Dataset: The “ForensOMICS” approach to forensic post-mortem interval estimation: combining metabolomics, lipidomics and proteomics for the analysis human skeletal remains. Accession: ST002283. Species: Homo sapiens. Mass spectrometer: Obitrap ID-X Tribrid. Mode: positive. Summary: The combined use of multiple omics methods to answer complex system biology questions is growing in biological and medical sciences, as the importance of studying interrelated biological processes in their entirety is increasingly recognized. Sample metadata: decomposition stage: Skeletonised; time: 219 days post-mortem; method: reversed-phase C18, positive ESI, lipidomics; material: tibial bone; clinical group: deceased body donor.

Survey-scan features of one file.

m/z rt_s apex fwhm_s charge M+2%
510.438 3 9.4e5 7 1 -
554.464 3 5.8e5 7 1 -
836.591 3 5.3e5 6 - -
583.077 3 4.1e5 3 - -
1036.774 3 4.1e5 5 - -
992.747 3 4.0e5 6 - -
948.721 3 3.6e5 7 - -
923.640 3 3.2e5 5 - -
642.517 3 3.1e5 7 - -
629.505 3 2.9e5 5 - -
762.053 3 2.7e5 2 - -
651.124 3 2.5e5 4 - -
700.559 3 2.5e5 5 - -
910.127 3 2.3e5 4 - -
859.106 3 2.3e5 12 - -
877.667 3 1.9e5 5 - -
598.491 4 4.2e5 7 - -
844.087 4 4.2e5 6 - -
1168.853 4 3.5e5 6 - -
832.638 4 3.2e5 6 - -
436.401 4 3.2e5 5 - -
686.543 4 3.1e5 4 - -
598.087 4 3.0e5 6 - -
760.580 4 2.9e5 7 - -
865.598 4 2.9e5 5 2 -
423.389 4 2.4e5 7 - -
945.654 4 2.3e5 6 - -
480.428 4 2.2e5 7 - -
739.539 4 2.2e5 9 2 -
965.721 4 2.0e5 4 - -
902.630 13 2.0e5 9 - -
708.514 22 1.9e5 5 - -
554.464 41 8.1e5 4 - -
563.405 41 5.7e5 5 - -
902.129 41 5.5e5 4 - -
948.722 41 5.1e5 5 - -
778.549 41 4.8e5 8 - -
800.563 41 3.9e5 5 - -
1124.827 41 3.9e5 5 - -
673.497 41 3.9e5 8 - -
629.470 41 3.9e5 8 1 -
1168.853 41 3.4e5 9 - -
524.454 41 3.4e5 4 - -
905.699 41 3.3e5 5 - -
1052.769 41 3.3e5 4 1 -
511.442 41 3.1e5 7 - -
637.117 41 3.0e5 3 - -
598.088 41 3.0e5 3 - -
585.478 41 2.9e5 7 - -
730.570 41 2.8e5 4 - -
757.038 41 2.7e5 3 - -
713.012 41 2.6e5 8 - -
1140.822 41 2.5e5 8 - -
686.543 41 2.4e5 5 - -
392.375 41 2.4e5 20 - -
718.027 41 2.3e5 6 - -
568.480 41 2.3e5 4 - -
805.576 41 2.3e5 6 - -
695.512 41 2.2e5 22 1 -
861.672 41 2.2e5 19 - -
539.720 41 2.1e5 4 - -
921.693 41 2.1e5 3 - -
580.933 41 2.0e5 4 - -
783.565 41 1.8e5 17 - -
910.629 41 1.8e5 5 - -
665.422 41 1.8e5 20 - -
534.389 41 3.5e5 7 - -
880.618 41 3.1e5 3 - -
700.559 41 2.4e5 8 - -
624.959 41 2.2e5 4 - -
739.539 41 2.2e5 9 2 -
651.486 42 2.3e5 9 2 -
686.507 44 2.4e5 5 - -
470.854 44 2.3e5 2 - -
372.261 45 1.9e5 8 - -
598.491 46 5.0e5 5 - -
901.628 46 4.5e5 18 - -
549.064 46 3.8e5 6 - -
642.517 46 3.8e5 2 1 -
607.459 46 2.8e5 3 - -
923.641 46 2.6e5 9 - -
555.468 46 2.4e5 10 - -
594.949 46 2.2e5 20 - -
510.368 46 1.9e5 4 - -
718.529 46 1.8e5 11 - -
637.117 60 2.6e5 2 - -
554.394 64 2.1e5 12 - -
622.442 66 2.5e5 6 - -
696.014 66 2.2e5 8 - -
554.464 66 7.0e5 5 - -
992.748 66 5.3e5 8 - -
1036.774 66 5.1e5 13 - -
598.491 66 4.9e5 4 1 -
749.040 66 4.3e5 17 - -
865.599 66 4.1e5 2 - -
858.604 66 3.9e5 13 - -
761.550 66 3.5e5 5 - -
636.782 66 3.5e5 10 - -
924.142 66 3.1e5 5 - -
1125.830 66 3.1e5 7 1 -
